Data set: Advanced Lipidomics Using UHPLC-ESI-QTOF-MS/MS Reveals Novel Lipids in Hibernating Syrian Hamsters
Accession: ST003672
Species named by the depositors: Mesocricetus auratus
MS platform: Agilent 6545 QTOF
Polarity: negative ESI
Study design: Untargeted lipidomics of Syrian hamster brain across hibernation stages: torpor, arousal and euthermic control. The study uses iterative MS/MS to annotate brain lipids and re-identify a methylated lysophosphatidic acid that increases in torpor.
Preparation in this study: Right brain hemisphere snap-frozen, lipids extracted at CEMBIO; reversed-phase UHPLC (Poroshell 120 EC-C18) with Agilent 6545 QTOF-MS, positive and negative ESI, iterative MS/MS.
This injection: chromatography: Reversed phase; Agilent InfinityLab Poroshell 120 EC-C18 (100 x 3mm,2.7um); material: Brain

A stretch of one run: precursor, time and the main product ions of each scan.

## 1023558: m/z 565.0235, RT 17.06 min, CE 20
(130.9458;0.119)
(141.0156;0.292)
(183.0035;0.112)
(220.9985;0.078)
(237.0127;0.283)
(265.0081;0.265)
(265.0383;0.087)
(276.9881;0.092)
(277.0236;0.075)
(283.2633;0.103)
(290.3570;0.095)
(299.7376;0.119)
(319.0159;1.000)
(347.0108;0.337)
(401.0209;0.159)
(447.1174;0.117)
(518.8236;0.070)
(543.2520;0.090)

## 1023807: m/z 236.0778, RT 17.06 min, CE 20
(48.9755;0.839)
(60.9727;0.227)
(63.9604;0.047)
(74.9898;0.357)
(79.9386;1.000)
(79.9568;0.420)
(82.0648;0.244)
(112.9353;0.067)
(132.0495;0.592)
(154.9081;0.245)
(176.0179;0.140)
(188.1081;0.449)

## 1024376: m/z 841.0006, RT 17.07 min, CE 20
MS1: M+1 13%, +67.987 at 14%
(141.0177;0.117)
(225.9698;0.098)
(282.9883;0.089)
(429.0152;0.095)
(430.9834;0.278)
(477.0240;0.102)
(512.9905;0.588)
(513.9916;0.123)
(535.1123;0.095)
(580.9848;0.092)
(594.9927;0.707)
(676.2104;0.094)
(676.9911;1.000)
(715.0487;0.083)
(740.9348;0.092)
(759.0004;0.396)
(764.9150;0.083)
(780.6317;0.100)

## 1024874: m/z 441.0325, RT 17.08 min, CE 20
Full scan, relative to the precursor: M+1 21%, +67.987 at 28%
(59.0133;0.236)
(141.0165;1.000)
(150.9972;0.056)
(183.0623;0.063)
(189.1156;0.036)
(195.0246;0.040)
(215.1688;0.082)
(216.9258;0.040)
(223.0205;0.042)
(242.2153;0.072)
(245.7434;0.039)
(277.0050;0.105)
(277.0260;0.060)
(277.1857;0.113)
(309.1139;0.049)
(355.1829;0.041)
(417.9306;0.055)
(423.2797;0.070)

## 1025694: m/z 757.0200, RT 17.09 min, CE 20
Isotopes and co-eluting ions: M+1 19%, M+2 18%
(59.0131;0.120)
(71.9875;0.096)
(141.0142;0.148)
(142.0213;0.066)
(265.0040;0.088)
(347.0091;1.000)
(347.0489;0.186)
(429.0165;0.260)
(432.8962;0.122)
(471.0032;0.239)
(471.0280;0.149)
(511.0174;0.707)
(511.0889;0.097)
(520.0286;0.112)
(538.9942;0.075)
(593.0424;0.081)
(627.6934;0.081)
(674.8647;0.092)

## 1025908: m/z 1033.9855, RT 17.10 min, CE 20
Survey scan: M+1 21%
(68.9956;0.051)
(112.9851;1.000)
(141.0147;0.024)
(1033.9862;0.027)

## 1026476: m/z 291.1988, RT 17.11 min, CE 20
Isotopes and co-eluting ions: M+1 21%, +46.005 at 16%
(79.9569;0.469)
(82.0900;0.025)
(100.9996;0.033)
(134.8394;0.013)
(159.0222;0.054)
(272.9084;0.044)
(278.0936;0.023)
(280.7491;0.023)
(291.1992;1.000)

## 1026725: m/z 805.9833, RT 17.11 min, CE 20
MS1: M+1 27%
(116.9721;0.052)
(194.8792;0.049)
(209.0924;0.095)
(283.2635;0.051)
(431.9209;0.072)
(453.9770;0.054)
(456.3048;0.049)
(497.7578;0.047)
(506.8935;0.091)
(632.0195;0.066)
(655.6224;0.106)
(663.9951;0.058)
(686.8793;0.055)
(719.6933;0.045)
(720.7228;0.056)
(745.9762;0.052)
(785.9814;0.055)
(805.9838;1.000)

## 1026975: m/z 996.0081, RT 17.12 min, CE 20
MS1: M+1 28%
(141.0186;0.127)
(223.0178;0.105)
(245.9189;0.205)
(341.9346;0.088)
(357.9297;0.687)
(379.9306;0.195)
(442.5151;0.089)
(469.9449;0.608)
(511.5514;0.102)
(565.9543;0.108)
(581.9560;1.000)
(593.9784;0.141)
(603.9598;0.452)
(693.9706;0.221)
(735.2149;0.125)
(789.9856;0.116)
(805.9832;0.384)
(827.9791;0.103)

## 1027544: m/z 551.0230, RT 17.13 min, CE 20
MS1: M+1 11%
(59.0150;0.045)
(100.9996;0.065)
(102.9365;0.052)
(122.9709;0.044)
(124.9910;0.087)
(141.0163;1.000)
(183.0062;0.130)
(223.0183;0.266)
(225.1504;0.047)
(226.1314;0.056)
(265.0070;0.160)
(304.9982;0.346)
(305.0232;0.190)
(347.0105;0.238)
(348.0143;0.042)
(387.0020;0.043)
(419.8519;0.075)
(518.6339;0.051)

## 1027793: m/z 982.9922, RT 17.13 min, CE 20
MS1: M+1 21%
(59.0131;0.138)
(61.9885;1.000)
(116.9706;0.095)
(141.0178;0.122)
(217.2330;0.072)
(320.9962;0.084)
(366.0506;0.081)
(412.1122;0.070)
(493.9694;0.077)
(741.0579;0.069)
(802.9343;0.094)
(805.9848;0.084)
(806.9819;0.117)
(807.9888;0.321)
(808.9915;0.276)
(818.9268;0.086)
(900.9244;0.080)
(982.9844;0.133)

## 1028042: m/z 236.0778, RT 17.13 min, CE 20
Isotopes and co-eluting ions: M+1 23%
(41.9228;0.165)
(48.9762;0.454)
(79.9383;0.610)
(114.0410;0.148)
(132.0496;1.000)
(218.0943;0.202)

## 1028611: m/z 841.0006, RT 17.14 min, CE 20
(59.0160;0.162)
(141.0148;0.088)
(144.9905;0.105)
(157.0475;0.104)
(342.2291;0.087)
(430.9876;0.273)
(487.3008;0.092)
(495.7674;0.089)
(512.9905;0.414)
(513.8815;0.117)
(531.3090;0.094)
(594.9908;0.806)
(595.8619;0.121)
(660.4183;0.083)
(676.9952;1.000)
(716.6777;0.080)
(759.0058;0.364)
(760.0029;0.109)

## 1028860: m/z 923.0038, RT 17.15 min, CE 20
(59.0131;0.207)
(61.9888;0.327)
(115.9939;0.240)
(121.9448;0.213)
(141.0180;0.603)
(223.0193;0.238)
(377.1226;0.216)
(448.1467;0.226)
(456.8470;0.271)
(594.9877;0.600)
(595.9949;0.218)
(605.8948;0.212)
(612.7358;0.215)
(635.0062;0.190)
(676.9973;0.756)
(758.9969;1.000)
(827.0118;0.187)
(841.0054;0.920)

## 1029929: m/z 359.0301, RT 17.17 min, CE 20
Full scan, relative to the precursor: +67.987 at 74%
(59.0140;0.484)
(83.0087;0.072)
(83.0847;0.099)
(113.0197;0.236)
(127.1603;0.072)
(141.0170;1.000)
(157.8107;0.077)
(174.1654;0.176)
(176.8487;0.057)
(195.0490;0.125)
(213.9422;0.033)
(225.2207;0.134)
(276.7219;0.057)
(277.1441;0.195)
(277.1849;0.664)
(299.1757;0.119)
(318.7772;0.044)
(322.3921;0.044)

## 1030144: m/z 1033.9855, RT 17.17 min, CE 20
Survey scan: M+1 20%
(68.9949;0.060)
(112.9853;1.000)
(1033.9861;0.058)

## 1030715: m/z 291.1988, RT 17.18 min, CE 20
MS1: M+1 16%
(61.9890;0.120)
(72.9934;0.054)
(79.9576;0.240)
(80.9637;0.033)
(138.8924;0.026)
(141.0177;0.049)
(196.9121;0.029)
(209.0806;0.019)
(248.9360;0.016)
(265.7059;0.038)
(291.1994;1.000)

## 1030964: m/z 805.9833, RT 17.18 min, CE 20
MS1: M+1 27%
(83.0499;0.040)
(130.9417;0.059)
(142.0182;0.102)
(181.0243;0.067)
(219.9922;0.071)
(223.0217;0.060)
(265.0041;0.062)
(311.1674;0.096)
(331.8268;0.053)
(386.1921;0.035)
(439.0783;0.041)
(476.9691;0.038)
(532.5247;0.122)
(625.9275;0.034)
(642.9783;0.046)
(765.9713;0.040)
(798.4319;0.051)
(805.9818;1.000)

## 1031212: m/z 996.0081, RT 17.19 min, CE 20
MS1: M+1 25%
(116.9727;0.188)
(141.0183;0.245)
(206.8404;0.158)
(245.9178;0.236)
(297.1501;0.168)
(357.9307;0.793)
(368.7609;0.192)
(379.9319;0.539)
(469.9446;0.575)
(481.9558;0.176)
(581.9580;0.921)
(593.9708;0.593)
(603.9588;1.000)
(693.9694;0.803)
(705.9969;0.192)
(789.9940;0.188)
(805.9830;0.648)
(827.9910;0.179)

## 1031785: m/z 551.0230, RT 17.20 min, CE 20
(59.0138;0.148)
(61.9884;0.037)
(97.0782;0.056)
(112.9824;0.041)
(141.0165;1.000)
(183.0039;0.142)
(223.0188;0.267)
(265.0045;0.179)
(277.1810;0.050)
(300.8095;0.046)
(304.9998;0.163)
(305.0251;0.251)
(347.0107;0.255)
(364.9939;0.034)
(387.0193;0.059)
(387.0396;0.036)
(398.7696;0.041)
(461.4539;0.042)

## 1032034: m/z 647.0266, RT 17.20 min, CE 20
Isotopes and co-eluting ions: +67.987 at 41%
(40.9632;0.141)
(61.9888;0.303)
(82.9076;0.176)
(183.0066;0.144)
(236.1231;0.237)
(237.0173;0.153)
(265.0042;0.143)
(319.0147;1.000)
(319.1249;0.110)
(345.9691;0.155)
(347.0111;0.636)
(400.9513;0.214)
(401.0206;0.718)
(483.0203;0.627)
(483.0610;0.194)
(561.1354;0.207)
(564.4425;0.155)
(611.4073;0.119)

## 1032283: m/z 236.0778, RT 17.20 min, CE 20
(46.0140;0.083)
(48.9762;1.000)
(68.0480;0.351)
(73.9706;0.222)
(79.9407;0.797)
(79.9568;0.133)
(114.0374;0.456)
(122.9016;0.165)
(132.0496;0.796)
(172.1301;0.255)
(189.1827;0.083)
(213.0800;0.250)
(218.0966;0.237)
(218.9478;0.516)

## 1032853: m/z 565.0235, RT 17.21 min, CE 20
(59.0134;0.223)
(141.0163;0.452)
(183.0053;0.118)
(193.2477;0.113)
(223.0176;0.124)
(237.0111;0.616)
(252.9093;0.121)
(265.0041;0.139)
(280.9868;0.113)
(318.9455;0.265)
(318.9762;0.121)
(319.0142;1.000)
(319.0563;0.135)
(319.2260;0.394)
(347.0102;0.110)
(401.0208;0.138)
(401.0555;0.101)
(443.3719;0.157)

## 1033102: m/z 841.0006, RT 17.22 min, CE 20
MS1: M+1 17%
(52.0600;0.165)
(141.0178;0.582)
(266.9821;0.189)
(358.0363;0.135)
(388.9982;0.198)
(417.7325;0.132)
(430.9825;0.198)
(507.8325;0.116)
(512.9908;0.787)
(553.0003;0.224)
(594.9929;1.000)
(595.9957;0.143)
(635.0455;0.160)
(645.7589;0.174)
(676.9938;0.912)
(677.1597;0.128)
(759.0007;0.526)
(802.1197;0.113)

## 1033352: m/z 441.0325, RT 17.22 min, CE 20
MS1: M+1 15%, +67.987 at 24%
(59.0135;0.251)
(108.1114;0.032)
(132.8213;0.034)
(141.0162;1.000)
(145.0451;0.038)
(151.8225;0.027)
(183.0033;0.070)
(185.0897;0.033)
(187.0983;0.039)
(195.0259;0.104)
(195.0742;0.049)
(213.0485;0.036)
(223.0221;0.029)
(228.0431;0.023)
(360.0511;0.044)
(385.2368;0.033)
(412.0255;0.021)

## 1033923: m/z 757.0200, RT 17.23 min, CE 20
(59.0131;0.257)
(141.0133;0.288)
(223.0182;0.215)
(265.0092;0.299)
(305.0191;0.334)
(306.9907;0.321)
(347.0081;1.000)
(347.0461;0.185)
(428.9882;0.217)
(429.0140;0.417)
(471.0005;0.226)
(510.9229;0.220)
(510.9896;0.434)
(511.0141;0.738)
(553.0032;0.284)
(593.0045;0.405)
(615.0641;0.187)
(675.0002;0.261)

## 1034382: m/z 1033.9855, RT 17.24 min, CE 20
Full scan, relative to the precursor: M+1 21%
(68.9950;0.087)
(112.9854;1.000)
(141.0143;0.021)
(1033.9884;0.024)

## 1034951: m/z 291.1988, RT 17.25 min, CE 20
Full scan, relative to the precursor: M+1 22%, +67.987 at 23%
(61.9891;0.094)
(79.9573;0.534)
(127.0151;0.021)
(173.0806;0.097)
(206.7907;0.018)
(209.0768;0.044)
(241.2160;0.017)
(248.2351;0.038)
(291.2000;1.000)

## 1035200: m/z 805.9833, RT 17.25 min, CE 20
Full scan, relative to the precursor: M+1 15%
(98.0599;0.089)
(143.9921;0.107)
(215.0874;0.056)
(252.7658;0.068)
(261.8302;0.069)
(358.3784;0.068)
(384.3167;0.054)
(456.3500;0.061)
(474.9532;0.083)
(504.9317;0.053)
(538.6408;0.073)
(543.3189;0.056)
(589.0420;0.076)
(642.9521;0.096)
(705.4918;0.100)
(724.0989;0.055)
(785.9722;0.082)
(805.9843;1.000)

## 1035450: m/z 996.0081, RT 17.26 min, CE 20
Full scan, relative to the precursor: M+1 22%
(59.0133;0.165)
(83.0115;0.178)
(341.9297;0.109)
(357.9294;0.460)
(379.9330;0.134)
(469.9448;0.512)
(470.9543;0.104)
(512.2122;0.104)
(581.9586;1.000)
(593.9741;0.173)
(603.9569;0.419)
(681.5925;0.133)
(693.9675;0.468)
(789.9813;0.282)
(805.9805;0.546)
(827.9836;0.160)
(852.2046;0.117)
(870.9861;0.131)

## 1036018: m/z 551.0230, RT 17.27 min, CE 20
(86.1017;0.029)
(102.9753;0.047)
(133.0291;0.030)
(141.0168;1.000)
(183.0038;0.038)
(222.9910;0.044)
(223.0193;0.128)
(265.0081;0.179)
(305.0006;0.120)
(305.0173;0.060)
(347.0081;0.068)
(386.9163;0.036)
(408.4975;0.025)
(423.3774;0.054)
(511.2999;0.046)
(543.9587;0.023)

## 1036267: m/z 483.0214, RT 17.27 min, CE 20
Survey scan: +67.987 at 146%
(59.0132;0.284)
(61.9892;0.367)
(73.0083;0.148)
(113.0193;0.240)
(141.0152;1.000)
(141.0509;0.200)
(143.9921;0.101)
(167.8622;0.203)
(172.8603;0.077)
(183.0054;0.854)
(194.9811;0.105)
(221.0064;0.094)
(237.0116;0.258)
(254.2419;0.087)
(265.0041;0.081)
(319.2303;0.097)
(362.7139;0.151)
(422.2989;0.183)

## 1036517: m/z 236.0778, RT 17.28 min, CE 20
(44.9804;0.184)
(48.9758;1.000)
(60.9765;0.089)
(63.9618;0.153)
(79.9384;0.250)
(81.9940;0.031)
(132.0473;0.381)
(147.9046;0.057)
(166.9853;0.163)
(175.0327;0.114)
(179.0440;0.175)
(183.1196;0.065)
(188.1088;0.207)
(192.1234;0.086)
(223.1371;0.079)

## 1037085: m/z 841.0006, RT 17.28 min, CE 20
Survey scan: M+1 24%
(113.0044;0.117)
(305.0244;0.164)
(306.9948;0.237)
(353.3112;0.141)
(391.2553;0.127)
(430.9766;0.295)
(431.9858;0.139)
(470.9999;0.138)
(511.0092;0.120)
(512.9847;0.678)
(551.0006;0.135)
(553.0005;0.308)
(594.9932;0.658)
(635.0074;0.185)
(644.9443;0.126)
(676.9940;1.000)
(758.9979;0.649)
(790.2639;0.133)

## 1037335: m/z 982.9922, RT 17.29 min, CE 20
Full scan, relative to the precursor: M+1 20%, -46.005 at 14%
(61.9887;1.000)
(109.9665;0.063)
(121.0708;0.053)
(141.0170;0.074)
(143.9879;0.070)
(146.9639;0.060)
(337.1435;0.074)
(392.8376;0.044)
(417.2285;0.069)
(521.9626;0.060)
(736.9118;0.057)
(805.8922;0.053)
(807.9923;0.144)
(808.9909;0.296)
(819.2603;0.049)
(873.6605;0.046)
(926.8264;0.085)
(982.9854;0.230)

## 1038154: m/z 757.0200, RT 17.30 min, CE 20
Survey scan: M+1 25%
(116.9706;0.229)
(141.0137;0.163)
(303.9090;0.102)
(347.0109;1.000)
(388.9969;0.166)
(397.2303;0.136)
(415.0097;0.106)
(428.9910;0.206)
(429.0152;0.476)
(470.9613;0.186)
(470.9986;0.162)
(511.0116;0.447)
(553.0081;0.109)
(576.5599;0.128)
(592.8307;0.214)
(592.9949;0.137)
(593.0191;0.127)
(615.0189;0.109)

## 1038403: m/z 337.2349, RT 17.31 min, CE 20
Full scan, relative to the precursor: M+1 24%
(59.0148;0.079)
(61.9865;0.118)
(116.9714;0.056)
(118.9693;0.047)
(155.0214;0.071)
(160.0272;0.027)
(172.9494;0.118)
(200.0551;0.032)
(210.8780;0.067)
(227.8309;0.080)
(235.8650;0.047)
(255.2079;0.078)
(255.2319;1.000)
(260.8287;0.065)
(277.1799;0.078)
(283.2652;0.048)
(293.2858;0.052)
(294.8304;0.096)

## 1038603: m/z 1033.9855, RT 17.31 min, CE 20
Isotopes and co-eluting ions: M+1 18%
(68.9956;0.115)
(112.9852;1.000)
(1033.9862;0.037)

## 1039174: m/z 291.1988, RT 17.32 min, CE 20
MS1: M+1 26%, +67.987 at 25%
(61.9886;0.146)
(68.9855;0.020)
(79.9566;0.656)
(80.9666;0.035)
(127.1130;0.104)
(181.1490;0.032)
(193.1414;0.034)
(229.0874;0.019)
(245.1067;0.035)
(267.7921;0.054)
(268.8531;0.060)
(291.1972;1.000)

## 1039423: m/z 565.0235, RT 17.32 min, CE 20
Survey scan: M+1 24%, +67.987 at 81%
(141.0175;0.497)
(142.9472;0.097)
(161.9406;0.105)
(183.0027;0.210)
(195.0245;0.115)
(236.8535;0.159)
(265.0101;0.283)
(276.9471;0.083)
(319.0160;1.000)
(341.2213;0.074)
(347.0060;0.181)
(347.1531;0.091)
(400.9928;0.170)
(401.0154;0.162)
(437.4411;0.104)
(458.8564;0.158)
(483.0214;0.136)
(483.3898;0.132)

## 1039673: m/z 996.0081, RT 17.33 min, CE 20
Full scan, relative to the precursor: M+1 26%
(116.9725;0.075)
(145.1117;0.135)
(151.0154;0.156)
(357.9320;0.508)
(379.9288;0.083)
(469.9435;1.000)
(481.9603;0.127)
(581.9576;0.623)
(603.9551;0.516)
(639.9771;0.133)
(693.9711;0.206)
(727.9927;0.099)
(789.9899;0.089)
(794.9983;0.096)
(805.9863;0.249)
(832.0048;0.080)
(832.2654;0.082)
(937.0335;0.082)

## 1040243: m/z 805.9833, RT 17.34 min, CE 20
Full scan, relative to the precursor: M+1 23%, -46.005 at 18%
(141.0178;0.031)
(143.9383;0.036)
(159.0251;0.058)
(261.1825;0.022)
(283.2654;0.031)
(283.9598;0.062)
(334.3369;0.038)
(337.2342;0.031)
(368.7008;0.032)
(446.0303;0.041)
(473.0081;0.026)
(543.9964;0.022)
(627.6705;0.028)
(687.4257;0.027)
(704.5688;0.031)
(713.1205;0.034)
(765.9684;0.042)
(805.9835;1.000)

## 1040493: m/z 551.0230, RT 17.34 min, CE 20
(141.0170;1.000)
(141.1499;0.025)
(183.0059;0.078)
(206.0715;0.025)
(223.0191;0.070)
(265.0068;0.176)
(266.0117;0.023)
(305.0023;0.125)
(305.0250;0.173)
(347.0083;0.116)
(382.9550;0.033)
(387.0052;0.047)
(387.0469;0.051)
(447.7934;0.026)
(469.1541;0.028)
(487.2082;0.024)
(488.2136;0.059)
(546.2709;0.036)

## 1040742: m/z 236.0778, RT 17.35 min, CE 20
(48.9761;0.110)
(57.0348;0.244)
(79.9391;1.000)
(94.9229;0.111)
(101.8640;0.127)
(114.0373;0.344)
(132.0497;0.506)
(142.1255;0.122)
(172.1348;0.032)
(179.0459;0.084)
(188.1089;0.256)
(191.1377;0.388)
(192.1190;0.163)
(192.1766;0.139)

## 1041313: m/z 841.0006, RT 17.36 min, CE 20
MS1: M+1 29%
(141.0173;0.103)
(306.9946;0.100)
(430.9843;0.225)
(431.9854;0.164)
(440.3460;0.089)
(447.8521;0.093)
(471.0013;0.263)
(510.4518;0.071)
(512.9944;0.356)
(594.9901;1.000)
(649.6298;0.092)
(659.9534;0.081)
(673.4390;0.100)
(676.9966;0.733)
(678.0008;0.099)
(758.8441;0.108)
(758.9976;0.221)
(796.9791;0.073)

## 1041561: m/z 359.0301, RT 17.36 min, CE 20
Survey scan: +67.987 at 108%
(56.9047;0.041)
(59.0134;1.000)
(83.0119;0.049)
(85.0890;0.022)
(106.9164;0.117)
(113.0223;0.170)
(141.0164;0.846)
(164.9341;0.040)
(253.2848;0.105)
(265.1530;0.027)
(277.1847;0.534)
(295.2183;0.022)
(298.0895;0.038)
(314.3317;0.056)

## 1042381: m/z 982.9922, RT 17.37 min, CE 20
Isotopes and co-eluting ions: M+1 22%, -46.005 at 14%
(59.0131;0.092)
(61.9882;1.000)
(116.9693;0.062)
(143.9880;0.131)
(181.7905;0.080)
(377.8517;0.108)
(408.8386;0.080)
(524.6100;0.080)
(686.9885;0.054)
(755.5355;0.124)
(778.2510;0.084)
(806.9836;0.105)
(807.9871;0.428)
(808.9942;0.543)
(900.9677;0.096)
(931.0447;0.133)
(955.5398;0.074)
(982.9951;0.190)

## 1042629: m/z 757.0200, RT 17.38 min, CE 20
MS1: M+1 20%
(87.8941;0.115)
(142.0189;0.246)
(265.0045;0.268)
(347.0104;1.000)
(347.0438;0.136)
(347.1721;0.147)
(429.0109;0.623)
(429.0748;0.126)
(430.0236;0.127)
(471.0043;0.315)
(510.9876;0.681)
(511.0167;0.736)
(511.0563;0.181)
(562.0176;0.118)
(593.0030;0.293)
(594.0212;0.152)
(641.6216;0.120)
(675.0139;0.123)

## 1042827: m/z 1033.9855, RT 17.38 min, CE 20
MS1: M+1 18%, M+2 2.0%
(68.9950;0.107)
(112.9852;1.000)
(1033.9866;0.075)

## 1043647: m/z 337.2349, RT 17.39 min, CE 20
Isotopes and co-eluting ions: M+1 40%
(59.0137;0.327)
(61.0702;0.051)
(82.0054;0.066)
(113.9447;0.055)
(125.0566;0.085)
(172.9470;0.083)
(205.2044;0.032)
(209.1156;0.038)
(213.1482;0.061)
(227.7648;0.025)
(255.2312;1.000)
(256.2308;0.038)
(283.1345;0.025)
(285.8247;0.040)
(307.0735;0.052)
(307.2561;0.039)

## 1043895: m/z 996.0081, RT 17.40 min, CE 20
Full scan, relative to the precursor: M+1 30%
(88.0192;0.092)
(111.0050;0.111)
(151.0187;0.241)
(245.9133;0.184)
(357.9315;0.460)
(379.9348;0.096)
(469.9427;0.485)
(481.9567;0.127)
(504.5272;0.090)
(525.0072;0.137)
(579.9692;0.105)
(581.9585;1.000)
(603.9615;0.396)
(693.9722;0.378)
(789.9892;0.117)
(805.9835;0.493)
(870.0791;0.093)
(913.9045;0.133)

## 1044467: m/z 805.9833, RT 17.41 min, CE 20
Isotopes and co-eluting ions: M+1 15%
(59.0132;0.080)
(141.0178;0.029)
(191.1233;0.032)
(239.2016;0.033)
(252.9811;0.036)
(274.1357;0.044)
(303.0313;0.058)
(357.3796;0.049)
(387.8805;0.057)
(455.0271;0.028)
(488.2288;0.046)
(500.2649;0.028)
(586.0609;0.050)
(588.2585;0.034)
(677.0508;0.040)
(776.9592;0.041)
(799.5318;0.030)
(805.9836;1.000)

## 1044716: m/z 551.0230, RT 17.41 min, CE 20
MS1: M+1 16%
(63.9382;0.047)
(131.0690;0.059)
(141.0166;1.000)
(183.0061;0.168)
(211.8177;0.054)
(223.0206;0.202)
(231.8749;0.045)
(252.2466;0.069)
(265.0061;0.220)
(292.2045;0.088)
(301.9197;0.086)
(304.9990;0.460)
(305.0203;0.149)
(305.2191;0.076)
(311.1706;0.094)
(347.0044;0.091)
(387.2169;0.118)
(405.2493;0.051)

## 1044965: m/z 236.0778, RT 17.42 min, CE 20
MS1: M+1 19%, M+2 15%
(40.0280;0.108)
(44.9538;0.058)
(48.9760;0.303)
(63.9613;0.111)
(73.9705;0.123)
(79.9393;1.000)
(96.9173;0.205)
(114.0374;0.176)
(114.0523;0.155)
(132.0498;0.931)
(137.9074;0.076)
(156.1257;0.095)
(172.1345;0.052)
(177.0890;0.269)

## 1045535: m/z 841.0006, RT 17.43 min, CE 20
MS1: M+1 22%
(45.9060;0.149)
(59.0138;0.102)
(61.9888;0.130)
(126.1694;0.176)
(141.0149;0.421)
(193.1366;0.151)
(347.0099;0.122)
(430.9861;0.382)
(471.0010;0.195)
(512.9899;0.767)
(553.0084;0.108)
(594.9926;0.561)
(676.9939;1.000)
(677.9882;0.113)
(684.5126;0.132)
(759.0042;0.224)
(759.0345;0.157)
(791.5049;0.148)

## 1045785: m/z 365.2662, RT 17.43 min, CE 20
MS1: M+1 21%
(59.0132;0.156)
(88.8611;0.071)
(96.9617;0.049)
(118.9693;0.037)
(156.9646;0.040)
(192.2298;0.026)
(199.0590;0.055)
(200.9450;0.186)
(217.9456;0.060)
(234.0540;0.036)
(255.2302;0.071)
(283.2636;1.000)
(296.8267;0.021)
(324.6797;0.046)
(331.3192;0.026)
(346.9312;0.046)

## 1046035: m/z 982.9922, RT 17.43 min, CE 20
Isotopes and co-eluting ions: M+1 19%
(60.0157;0.084)
(61.9881;1.000)
(141.0137;0.183)
(143.9921;0.074)
(218.7873;0.113)
(374.4413;0.073)
(615.2451;0.117)
(684.0771;0.065)
(802.9353;0.066)
(807.0370;0.166)
(807.9797;0.239)
(808.9919;0.392)
(818.9261;0.093)
(856.9678;0.088)
(881.7728;0.071)
(898.5591;0.126)
(928.2684;0.064)
(982.9895;0.259)

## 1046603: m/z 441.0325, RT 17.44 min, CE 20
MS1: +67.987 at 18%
(59.0134;0.149)
(70.0373;0.041)
(113.0199;0.061)
(126.0381;0.032)
(141.0165;1.000)
(147.1533;0.058)
(155.0075;0.049)
(155.8784;0.032)
(169.2022;0.059)
(181.0110;0.111)
(182.9919;0.072)
(191.0032;0.069)
(195.0250;0.044)
(277.1382;0.060)
(277.1844;0.109)
(299.0821;0.032)
(359.2209;0.088)
(437.9651;0.044)

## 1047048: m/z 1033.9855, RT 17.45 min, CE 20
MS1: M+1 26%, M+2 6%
(68.9952;0.069)
(112.9852;1.000)
(1033.9819;0.068)

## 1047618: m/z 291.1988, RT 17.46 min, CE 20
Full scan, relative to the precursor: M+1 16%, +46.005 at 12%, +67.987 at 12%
(74.0691;0.010)
(79.9569;0.210)
(80.0438;0.020)
(80.9642;0.139)
(81.0171;0.048)
(172.9106;0.035)
(178.7950;0.014)
(199.1478;0.031)
(245.1016;0.036)
(258.7734;0.019)
(265.9952;0.006)
(291.1979;1.000)

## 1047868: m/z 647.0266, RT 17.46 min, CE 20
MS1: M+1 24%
(59.0134;0.150)
(141.0166;0.116)
(143.8720;0.242)
(161.8878;0.167)
(226.8849;0.293)
(236.9709;0.187)
(265.0042;0.124)
(292.8886;0.135)
(305.0006;0.131)
(319.0131;1.000)
(347.0107;0.265)
(347.0489;0.317)
(386.9575;0.182)
(401.0142;0.217)
(483.0225;0.627)
(509.3218;0.196)
(526.0041;0.216)
(601.8983;0.166)

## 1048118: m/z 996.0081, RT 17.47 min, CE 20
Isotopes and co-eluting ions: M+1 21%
(142.0191;0.109)
(151.0189;0.344)
(341.9034;0.131)
(357.9335;0.559)
(379.9773;0.142)
(466.4492;0.134)
(469.9411;0.771)
(491.9449;0.111)
(565.9680;0.205)
(581.9597;1.000)
(603.9576;0.664)
(674.0798;0.177)
(693.9697;0.385)
(743.0189;0.102)
(758.5248;0.107)
(805.9838;0.750)
(827.9938;0.211)
(936.8856;0.124)

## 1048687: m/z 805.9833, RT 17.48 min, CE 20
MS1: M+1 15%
(104.0466;0.063)
(118.9713;0.082)
(141.0165;0.059)
(170.9918;0.153)
(281.9377;0.072)
(283.2809;0.057)
(312.0115;0.062)
(318.9965;0.103)
(357.3397;0.087)
(415.0878;0.074)
(446.8608;0.116)
(494.3552;0.044)
(614.6768;0.070)
(621.7964;0.044)
(636.9837;0.104)
(701.4372;0.099)
(792.5811;0.048)
(805.9872;1.000)

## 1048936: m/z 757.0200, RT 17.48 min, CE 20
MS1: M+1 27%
(138.8721;0.114)
(141.0179;0.221)
(165.9977;0.141)
(183.0061;0.145)
(188.2285;0.091)
(223.0184;0.140)
(347.0097;1.000)
(347.0461;0.160)
(348.0139;0.258)
(429.0139;0.640)
(471.0026;0.199)
(510.9871;0.165)
(511.0165;0.303)
(511.0500;0.198)
(552.9926;0.092)
(593.0120;0.143)
(617.8170;0.132)
(675.2084;0.116)

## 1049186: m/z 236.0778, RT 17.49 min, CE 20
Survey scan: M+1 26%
(48.9752;0.498)
(63.9625;0.153)
(69.0001;0.062)
(79.9398;0.162)
(79.9568;0.041)
(85.0120;0.089)
(104.9206;0.115)
(132.0474;1.000)
(177.0938;0.095)
(188.1095;0.162)
(207.0798;0.030)

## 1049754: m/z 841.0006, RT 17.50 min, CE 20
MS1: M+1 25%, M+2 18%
(118.9693;0.135)
(141.0178;0.245)
(143.9881;0.182)
(167.9881;0.160)
(180.0095;0.196)
(430.9830;0.231)
(470.8715;0.138)
(511.0559;0.127)
(512.9916;0.710)
(578.8580;0.140)
(594.9900;0.786)
(595.1052;0.120)
(654.2169;0.124)
(676.9951;1.000)
(758.9103;0.143)
(758.9964;0.436)
(780.5352;0.118)
(841.0001;0.147)

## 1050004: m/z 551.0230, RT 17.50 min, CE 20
(58.9464;0.047)
(59.0131;0.089)
(62.9500;0.042)
(134.1783;0.070)
(141.0167;1.000)
(183.0069;0.135)
(223.0181;0.317)
(230.9541;0.045)
(266.0107;0.061)
(286.9892;0.072)
(304.9993;0.132)
(305.0220;0.216)
(305.1702;0.040)
(347.0102;0.156)
(347.0476;0.055)
(364.1874;0.054)
(386.9503;0.058)
(387.0076;0.052)

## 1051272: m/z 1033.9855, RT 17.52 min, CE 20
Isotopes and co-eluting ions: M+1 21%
(61.9890;0.030)
(68.9968;0.085)
(112.9855;1.000)

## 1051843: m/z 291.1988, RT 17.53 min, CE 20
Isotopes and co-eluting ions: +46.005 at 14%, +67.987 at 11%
(61.9889;0.205)
(79.9571;0.901)
(80.9636;0.099)
(121.0282;0.121)
(122.8576;0.023)
(129.0516;0.095)
(149.9529;0.063)
(199.0929;0.025)
(209.0791;0.045)
(220.1466;0.065)
(253.8718;0.049)
(273.1781;0.077)
(291.1985;1.000)

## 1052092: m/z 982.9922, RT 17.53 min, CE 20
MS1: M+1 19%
(59.0131;0.064)
(61.9887;1.000)
(74.0572;0.065)
(113.0228;0.058)
(141.0177;0.118)
(143.9901;0.150)
(357.9640;0.068)
(470.9499;0.072)
(537.0994;0.062)
(744.8086;0.060)
(805.9839;0.069)
(806.9874;0.207)
(807.9891;0.167)
(808.9902;0.514)
(818.9264;0.061)
(862.8883;0.070)
(900.9359;0.068)
(982.9843;0.110)

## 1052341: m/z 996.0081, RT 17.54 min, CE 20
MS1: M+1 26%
(75.0084;0.174)
(118.9690;0.105)
(151.0187;0.231)
(245.9226;0.176)
(255.2302;0.171)
(357.9335;0.281)
(371.7246;0.096)
(381.2805;0.086)
(465.9752;0.107)
(469.9454;0.336)
(481.9617;0.153)
(565.9620;0.090)
(581.9552;1.000)
(593.9785;0.246)
(603.9626;0.243)
(693.9697;0.361)
(805.9829;0.391)
(827.9910;0.115)

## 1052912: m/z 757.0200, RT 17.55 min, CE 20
(116.9727;0.112)
(159.0748;0.130)
(183.0061;0.096)
(255.8865;0.087)
(265.0039;0.180)
(347.0105;1.000)
(429.0117;0.496)
(471.0013;0.233)
(511.0162;0.724)
(511.0607;0.140)
(511.2606;0.088)
(527.9739;0.086)
(553.0004;0.208)
(592.9797;0.138)
(593.0121;0.238)
(675.0001;0.115)
(689.5594;0.097)
(712.8207;0.114)

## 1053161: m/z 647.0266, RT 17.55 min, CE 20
(59.0155;0.321)
(101.0031;0.194)
(141.0150;0.311)
(195.0241;0.332)
(223.0179;0.356)
(237.0064;0.290)
(265.0058;0.723)
(277.0246;0.259)
(319.0147;1.000)
(347.0110;0.789)
(347.0466;0.336)
(348.0079;0.177)
(362.0065;0.188)
(401.0164;0.327)
(402.8880;0.163)
(483.0164;0.404)
(483.9064;0.182)
(559.1215;0.172)

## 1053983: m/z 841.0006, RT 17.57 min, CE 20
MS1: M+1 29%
(59.0145;0.299)
(141.0173;0.360)
(306.9986;0.163)
(388.9968;0.365)
(393.0099;0.141)
(430.9845;0.340)
(506.8413;0.234)
(512.9901;0.520)
(513.0243;0.169)
(513.9920;0.179)
(572.9528;0.133)
(581.0654;0.216)
(594.9903;1.000)
(634.3452;0.220)
(675.9429;0.187)
(676.9938;0.746)
(758.9889;0.230)
(792.8155;0.180)
